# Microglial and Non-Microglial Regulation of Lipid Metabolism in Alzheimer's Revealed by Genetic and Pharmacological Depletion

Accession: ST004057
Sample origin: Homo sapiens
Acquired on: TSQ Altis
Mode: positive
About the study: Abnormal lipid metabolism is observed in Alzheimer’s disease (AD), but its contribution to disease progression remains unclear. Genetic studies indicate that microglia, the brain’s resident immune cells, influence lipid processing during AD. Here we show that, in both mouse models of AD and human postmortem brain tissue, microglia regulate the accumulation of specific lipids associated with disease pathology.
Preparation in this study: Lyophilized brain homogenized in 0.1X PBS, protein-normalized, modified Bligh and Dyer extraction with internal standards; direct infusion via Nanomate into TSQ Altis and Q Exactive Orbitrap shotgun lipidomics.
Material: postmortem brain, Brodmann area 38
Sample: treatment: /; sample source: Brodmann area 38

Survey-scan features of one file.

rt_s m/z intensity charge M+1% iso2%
316 884.1 3.8e5 - - -
316 638.1 3.7e5 - - -
316 900.3 3.6e5 - - -
316 936.7 3.5e5 - - -
316 957.1 3.3e5 - - -
316 986.3 3.0e5 - - -
316 980.5 2.9e5 - - -
317 604.4 3.9e5 - - -
317 982.7 3.8e5 - - -
317 965.1 3.6e5 - - -
317 954.8 2.8e5 - - -
317 608.2 3.8e5 - - -
317 822.3 3.6e5 - - -
317 981.8 3.5e5 - - -
317 896.3 3.5e5 - - -
317 974.6 3.4e5 - - -
317 893.2 3.4e5 - - -
318 993.6 3.7e5 - - -
318 908.8 3.4e5 - - -
318 870.2 3.3e5 - - -
318 854.3 3.1e5 - - -
318 667.9 3.0e5 - - -
318 973.1 3.0e5 - - -
318 825.3 2.5e5 - - -
319 729.0 3.7e5 - - -
319 918.2 3.6e5 - - -
319 996.8 3.0e5 - - -
320 865.1 3.9e5 - - -
320 905.7 3.7e5 - - -
320 900.0 3.5e5 - - -
320 889.5 3.4e5 - - -
320 892.1 3.1e5 - - -
320 982.2 3.0e5 - - -
321 717.5 4.0e5 - - -
321 952.6 3.5e5 - - -
321 908.2 3.1e5 - - -
321 979.1 3.8e5 - - -
321 857.3 3.6e5 - - -
321 643.9 3.5e5 - - -
321 873.4 2.9e5 - - -
322 667.6 3.8e5 - - -
322 966.0 3.7e5 - - -
322 869.2 3.2e5 - - -
322 919.2 2.6e5 - - -
323 843.1 3.7e5 - - -
323 985.0 3.5e5 1 94 -
323 989.9 3.3e5 - - -
323 910.8 3.1e5 - - -
323 988.3 2.6e5 - - -
324 973.5 3.2e5 - - -
324 979.9 3.1e5 - - -
324 837.0 2.9e5 - - -
325 875.8 3.4e5 - - -
325 970.4 3.3e5 - - -
325 868.0 3.4e5 - - -
325 875.5 3.4e5 - - -
325 995.5 2.4e5 - - -
326 938.2 3.9e5 - - -
326 958.8 3.6e5 1 85 -
326 922.6 3.5e5 - - -
326 951.1 3.2e5 - - -
326 905.2 3.0e5 - - -
327 612.0 4.1e5 - - -
327 988.9 3.7e5 - - -
327 989.5 3.7e5 - - -
327 873.9 3.7e5 - - -
328 987.6 3.7e5 - - -
328 942.4 3.2e5 - - -
328 998.7 2.8e5 - - -
329 602.3 3.8e5 - - -
329 959.4 3.6e5 1 89 -
329 908.6 3.2e5 - - -
329 937.6 3.2e5 - - -
329 893.4 3.2e5 - - -
329 904.7 3.1e5 - - -
329 983.4 2.7e5 - - -
329 882.1 3.3e5 - - -
329 969.2 3.2e5 - - -
329 950.5 3.2e5 - - -
329 917.1 2.9e5 - - -
329 846.1 2.6e5 - - -
330 905.8 3.6e5 1 92 -
330 873.0 3.4e5 - - -
330 891.2 3.4e5 - - -
330 862.1 3.3e5 - - -
330 954.1 3.1e5 - - -
331 895.1 4.0e5 - - -
331 855.0 3.9e5 - - -
331 987.0 3.0e5 - - -
332 871.4 3.9e5 - - -
332 672.6 3.7e5 - - -
332 808.1 3.7e5 - - -
332 882.6 3.6e5 - - -
332 932.3 3.3e5 - - -
333 721.5 4.0e5 - - -
333 923.5 3.2e5 - - -
333 908.2 3.0e5 - - -
333 984.0 2.9e5 - - -
333 998.1 2.8e5 - - -
333 968.4 2.8e5 - - -
333 980.3 2.8e5 - - -
333 611.6 3.9e5 - - -
333 924.4 3.9e5 - - -
333 926.7 3.6e5 - - -
333 629.0 3.6e5 - - -
333 991.1 3.0e5 - - -
333 678.7 3.0e5 - - -
334 707.8 4.0e5 - - -
334 870.7 3.5e5 - - -
334 887.1 3.0e5 - - -
334 875.1 2.9e5 - - -
335 643.8 3.3e5 - - -
335 981.2 3.3e5 - - -
335 879.2 3.1e5 - - -
335 952.9 3.0e5 - - -
336 717.9 3.8e5 - - -
336 900.5 3.7e5 - - -
336 959.9 3.4e5 - - -
336 885.5 3.1e5 - - -
336 979.5 3.0e5 - - -
336 954.9 2.9e5 - - -
336 906.8 2.5e5 - - -
336 913.3 2.0e5 - - -
337 881.6 3.3e5 - - -
337 623.9 3.2e5 - - -
337 935.2 3.1e5 - - -
337 890.0 3.1e5 - - -
337 888.3 3.0e5 - - -
337 924.1 2.6e5 - - -
337 969.6 2.2e5 - - -
337 912.9 4.0e5 - - -
337 772.1 3.8e5 - - -
337 858.4 3.7e5 - - -
337 984.6 3.4e5 - - -
337 919.7 3.2e5 - - -
338 703.3 3.9e5 - - -
338 922.4 3.8e5 - - -
338 771.2 3.6e5 - - -
338 743.8 3.4e5 - - -
338 856.0 3.0e5 - - -
339 702.3 4.0e5 - - -
340 900.9 4.0e5 1 82 -
340 707.0 3.9e5 - - -
340 610.4 3.9e5 - - -
340 843.9 2.7e5 - - -
340 976.9 2.7e5 - - -
341 672.0 3.7e5 - - -
341 942.6 3.7e5 - - -
341 993.4 3.6e5 - - -
341 960.2 3.6e5 - - -
341 966.7 3.4e5 - - -
341 986.7 3.3e5 - - -
341 729.4 3.7e5 - - -
341 982.1 2.5e5 1 97 -
342 880.1 3.9e5 - - -
342 949.8 3.8e5 - - -
342 641.4 3.6e5 - - -
342 990.6 3.3e5 - - -
342 889.5 3.1e5 - - -
342 959.5 3.0e5 - - -
342 906.1 2.3e5 - - -
343 922.9 3.9e5 - - -
343 744.2 3.8e5 - - -
344 895.6 3.6e5 - - -
344 997.6 3.4e5 - - -
344 924.9 2.9e5 - - -
345 978.9 3.8e5 1 81 -
345 955.1 2.9e5 - - -
345 887.1 2.6e5 - - -
345 856.2 3.1e5 - - -
345 882.1 2.6e5 - - -
345 961.1 2.5e5 - - -
346 917.2 3.5e5 - - -
346 956.2 3.2e5 - - -
347 855.0 2.9e5 - - -
348 972.5 3.7e5 - - -
349 953.3 3.7e5 - - -
349 984.9 3.1e5 - - -
349 885.7 2.8e5 - - -
350 731.8 4.0e5 - - -
350 991.2 3.0e5 - - -
350 888.0 2.9e5 - - -
351 824.9 4.1e5 - - -
351 614.0 3.9e5 - - -
351 959.9 3.8e5 - - -
351 940.6 3.7e5 - - -
351 627.8 3.4e5 - - -
351 810.1 3.4e5 - - -
352 879.9 3.8e5 - - -
352 864.3 3.4e5 - - -
352 925.2 3.2e5 - - -
352 904.8 3.1e5 - - -
352 996.1 2.8e5 - - -
353 881.4 3.3e5 - - -
353 690.4 3.3e5 - - -
353 951.5 3.2e5 - - -
353 989.9 2.8e5 - - -
353 992.6 2.6e5 - - -
354 936.0 3.0e5 - - -
354 999.0 2.5e5 - - -
